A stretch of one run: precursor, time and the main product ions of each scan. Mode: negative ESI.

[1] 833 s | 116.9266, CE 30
116.9267 ... 100
99.9239 ... 14
100.9244 ... 1

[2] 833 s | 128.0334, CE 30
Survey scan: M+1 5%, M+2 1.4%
128.0334 ... 100
85.0276 ... 11
101.0225 ... 4
82.0280 ... 3
59.0121 ... 1

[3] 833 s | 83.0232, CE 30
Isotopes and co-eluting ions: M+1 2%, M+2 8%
83.0232 ... 100
66.9574 ... 2
69.9405 ... 1

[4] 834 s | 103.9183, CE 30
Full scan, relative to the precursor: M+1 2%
103.9183 ... 100
72.9913 ... 8
75.0070 ... 7
87.9234 ... 3
59.0120 ... 2

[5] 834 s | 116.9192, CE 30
99.9239 ... 100
100.9240 ... 11
73.0277 ... 6

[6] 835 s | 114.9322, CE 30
114.9322 ... 100
99.9239 ... 24
97.9294 ... 16
74.0226 ... 1
59.0121 ... 1
88.0385 ... 1
72.0435 ... 1
98.0230 ... 1
71.0485 ... 1

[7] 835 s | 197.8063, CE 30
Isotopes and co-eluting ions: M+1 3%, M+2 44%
197.8063 ... 100
162.8373 ... 85
160.8403 ... 32
103.9183 ... 23
141.9107 ... 13
122.8922 ... 7
61.9866 ... 5
123.9001 ... 5
153.8980 ... 5
169.9056 ... 4

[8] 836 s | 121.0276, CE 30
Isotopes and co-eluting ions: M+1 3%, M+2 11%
121.0276 ... 100
94.0279 ... 19
108.0199 ... 1
93.0326 ... 1
66.0329 ... 1
79.0283 ... 1
67.0283 ... 1

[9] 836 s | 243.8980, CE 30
61.9866 ... 100
243.8980 ... 46
197.9048 ... 41
124.8892 ... 15
162.8371 ... 5
160.8403 ... 3
151.9126 ... 3
215.9187 ... 2

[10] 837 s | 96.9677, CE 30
78.9572 ... 100
96.9678 ... 19

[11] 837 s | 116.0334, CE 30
99.9239 ... 100
73.0277 ... 23
116.0333 ... 2

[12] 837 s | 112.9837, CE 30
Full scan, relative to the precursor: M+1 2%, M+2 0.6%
68.9939 ... 100
112.9837 ... 6
85.0275 ... 2

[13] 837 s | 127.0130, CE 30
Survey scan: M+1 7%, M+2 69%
127.0129 ... 100
82.0279 ... 22
84.0436 ... 19
85.0386 ... 8
86.0227 ... 7
83.0481 ... 5
110.8925 ... 4
118.0852 ... 4
123.1081 ... 4
53.9597 ... 4

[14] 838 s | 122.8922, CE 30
122.8923 ... 100
95.0119 ... 61
87.9235 ... 34
94.0279 ... 24
105.9340 ... 12
95.0312 ... 12
81.0440 ... 11
96.0435 ... 10
82.0279 ... 9
82.0390 ... 8
66.0328 ... 4
67.0286 ... 2
64.0175 ... 2
65.0127 ... 2
68.0120 ... 2

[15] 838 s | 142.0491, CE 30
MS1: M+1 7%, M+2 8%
142.0490 ... 100
99.0430 ... 15
69.8841 ... 13
114.0543 ... 8
85.0278 ... 5
123.8998 ... 4
82.9897 ... 4
54.0621 ... 4

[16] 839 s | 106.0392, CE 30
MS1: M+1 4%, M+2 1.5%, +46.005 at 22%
106.0391 ... 100
65.0128 ... 23
87.9235 ... 14
65.9967 ... 13
103.9184 ... 11
64.0175 ... 10
68.9325 ... 5
64.0049 ... 4
89.9238 ... 2
87.0441 ... 1

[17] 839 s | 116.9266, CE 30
116.9266 ... 100
99.9239 ... 14
73.0277 ... 5
100.9243 ... 2

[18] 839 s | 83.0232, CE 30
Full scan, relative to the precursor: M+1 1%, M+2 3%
83.0232 ... 100
66.9574 ... 2

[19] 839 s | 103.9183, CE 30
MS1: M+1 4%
103.9183 ... 100
75.0069 ... 6
72.9913 ... 5
87.9233 ... 3
59.0120 ... 2
74.0229 ... 1

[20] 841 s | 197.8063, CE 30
197.8064 ... 100
162.8373 ... 90
103.9183 ... 40
160.8403 ... 34
141.9106 ... 23
61.9866 ... 12
122.8923 ... 10
153.8982 ... 9
123.9001 ... 9
169.9059 ... 7
87.9232 ... 2
154.9033 ... 2

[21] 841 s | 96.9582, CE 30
78.9572 ... 100
96.9582 ... 60

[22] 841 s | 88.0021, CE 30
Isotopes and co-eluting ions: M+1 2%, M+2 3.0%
71.0119 ... 100
88.0022 ... 95
59.0121 ... 93
60.9914 ... 81

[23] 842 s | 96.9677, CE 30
78.9572 ... 100
96.9675 ... 18
79.9553 ... 2

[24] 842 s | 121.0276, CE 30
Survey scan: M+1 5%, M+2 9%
121.0276 ... 100
94.0279 ... 17
66.0330 ... 1
108.0197 ... 1

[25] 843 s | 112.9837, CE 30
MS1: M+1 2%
68.9939 ... 100
112.9838 ... 5

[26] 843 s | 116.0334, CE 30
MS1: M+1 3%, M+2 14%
99.9239 ... 100
73.0277 ... 67
116.0334 ... 10
99.0070 ... 7
74.0229 ... 4
59.0120 ... 2

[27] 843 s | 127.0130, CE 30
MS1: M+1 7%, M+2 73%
127.0129 ... 100
82.0281 ... 26
85.0389 ... 14
84.0436 ... 8
86.0230 ... 7
85.0274 ... 6
83.0481 ... 6
100.0384 ... 4
99.0274 ... 3
59.0122 ... 3
108.9615 ... 3

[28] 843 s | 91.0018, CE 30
65.0127 ... 100
50.0018 ... 15
86.8953 ... 3

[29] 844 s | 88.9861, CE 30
71.0120 ... 100
87.0070 ... 75
60.9913 ... 67
59.0119 ... 46
88.9861 ... 41

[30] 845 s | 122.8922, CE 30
122.8923 ... 100
95.0119 ... 72
87.9234 ... 39
94.0280 ... 27
105.9340 ... 14
96.0437 ... 13
81.0438 ... 9
82.0276 ... 8
65.0126 ... 4
82.0390 ... 4
66.0331 ... 3
71.0368 ... 3
67.0285 ... 2
96.0067 ... 2
50.9539 ... 2
68.9189 ... 2

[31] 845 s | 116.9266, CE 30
116.9266 ... 100
99.9239 ... 13
73.0276 ... 9
100.9243 ... 1
99.0069 ... 1

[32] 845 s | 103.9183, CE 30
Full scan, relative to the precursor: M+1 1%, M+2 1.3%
103.9183 ... 100
72.9912 ... 6
75.0069 ... 5
87.9233 ... 3
59.0120 ... 2
74.0228 ... 1

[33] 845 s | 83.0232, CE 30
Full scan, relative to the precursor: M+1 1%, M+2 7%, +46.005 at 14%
83.0232 ... 100
66.9573 ... 2
69.1130 ... 2

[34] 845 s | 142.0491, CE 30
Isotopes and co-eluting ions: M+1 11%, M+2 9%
142.0488 ... 100
99.0430 ... 13
71.0375 ... 6
83.8793 ... 5
100.8797 ... 5

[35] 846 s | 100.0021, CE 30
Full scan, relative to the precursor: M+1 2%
100.0021 ... 100
72.9912 ... 71
57.0329 ... 49
73.0275 ... 24
59.0120 ... 13
71.0120 ... 4
58.0279 ... 3

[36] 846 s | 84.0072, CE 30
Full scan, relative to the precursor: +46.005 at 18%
57.9917 ... 100
84.0071 ... 82
57.0200 ... 66

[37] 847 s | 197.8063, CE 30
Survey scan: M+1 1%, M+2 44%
197.8064 ... 100
162.8373 ... 88
103.9183 ... 32
160.8403 ... 32
141.9107 ... 18
122.8924 ... 10
61.9866 ... 8
153.8982 ... 7
123.9002 ... 6
169.9056 ... 6
87.9234 ... 2

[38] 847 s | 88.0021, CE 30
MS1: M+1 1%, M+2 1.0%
60.9913 ... 100
71.0120 ... 71
88.0020 ... 45
59.0120 ... 35

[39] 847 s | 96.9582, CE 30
78.9572 ... 100
96.9582 ... 49

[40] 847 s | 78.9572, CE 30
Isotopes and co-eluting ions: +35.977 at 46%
78.9572 ... 100
63.9607 ... 3

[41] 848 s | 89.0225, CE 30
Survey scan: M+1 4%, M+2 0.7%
89.0225 ... 100
60.9914 ... 6
71.0120 ... 4
87.0070 ... 2
59.0119 ... 2

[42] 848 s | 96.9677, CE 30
78.9572 ... 100
96.9678 ... 17

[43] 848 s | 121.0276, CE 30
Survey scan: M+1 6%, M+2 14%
121.0276 ... 100
94.0279 ... 18
68.9305 ... 1
93.0328 ... 1
108.0197 ... 1
66.0330 ... 1

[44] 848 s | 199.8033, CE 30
199.8034 ... 100
162.8373 ... 62
164.8344 ... 55
103.9183 ... 22
143.9077 ... 13
124.8894 ... 7
61.9866 ... 7
155.8949 ... 6
125.8972 ... 4
171.9027 ... 4
156.1012 ... 2
139.1109 ... 2
87.9233 ... 2
59.0120 ... 2

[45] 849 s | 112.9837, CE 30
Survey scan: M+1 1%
68.9939 ... 100
112.9839 ... 6
69.0328 ... 5
86.0229 ... 5
85.0275 ... 5
96.0069 ... 4

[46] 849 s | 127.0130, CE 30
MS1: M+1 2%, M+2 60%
127.0129 ... 100
82.0279 ... 21
84.0434 ... 13
86.0229 ... 7
85.0388 ... 5
83.0481 ... 4
82.0323 ... 3
70.9141 ... 2

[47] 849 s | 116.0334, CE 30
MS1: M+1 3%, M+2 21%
99.9239 ... 100
73.0276 ... 98
116.0337 ... 11
99.0071 ... 10
74.0229 ... 7
59.0119 ... 5
88.0386 ... 4
72.0434 ... 4

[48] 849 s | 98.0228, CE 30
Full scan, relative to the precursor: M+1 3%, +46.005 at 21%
98.0229 ... 100
71.0120 ... 34
55.0171 ... 15
80.9614 ... 13
75.0415 ... 3

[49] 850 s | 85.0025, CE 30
85.0024 ... 100
57.9915 ... 4
53.9458 ... 3
68.9542 ... 3
81.0153 ... 2
78.9100 ... 2

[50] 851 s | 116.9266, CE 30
116.9266 ... 100
99.9239 ... 13
73.0277 ... 12
99.0071 ... 1
100.9241 ... 1
59.0119 ... 1

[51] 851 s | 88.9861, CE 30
60.9913 ... 100
88.9861 ... 66
71.0118 ... 42
87.0068 ... 35
59.0121 ... 15

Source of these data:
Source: Homo sapiens
Study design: Human colorectal cancer RKO cells stably expressing negative control or SIRT3-targeting shRNA were compared by untargeted metabolomics. Cells were treated with nicotinamide and deprived of pyruvate for 72 h to study how SIRT3 affects cell metabolism.
This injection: method: negative mode, HSS T3 reversed phase; material: colorectal cancer cells; genotype: SIRT3 knockdown (shSIRT3); treatment: nicotinamide 10 mM for 6 h, then pyruvate deprivation; time: 72 h pyruvate deprivation; strain: RKO
Title: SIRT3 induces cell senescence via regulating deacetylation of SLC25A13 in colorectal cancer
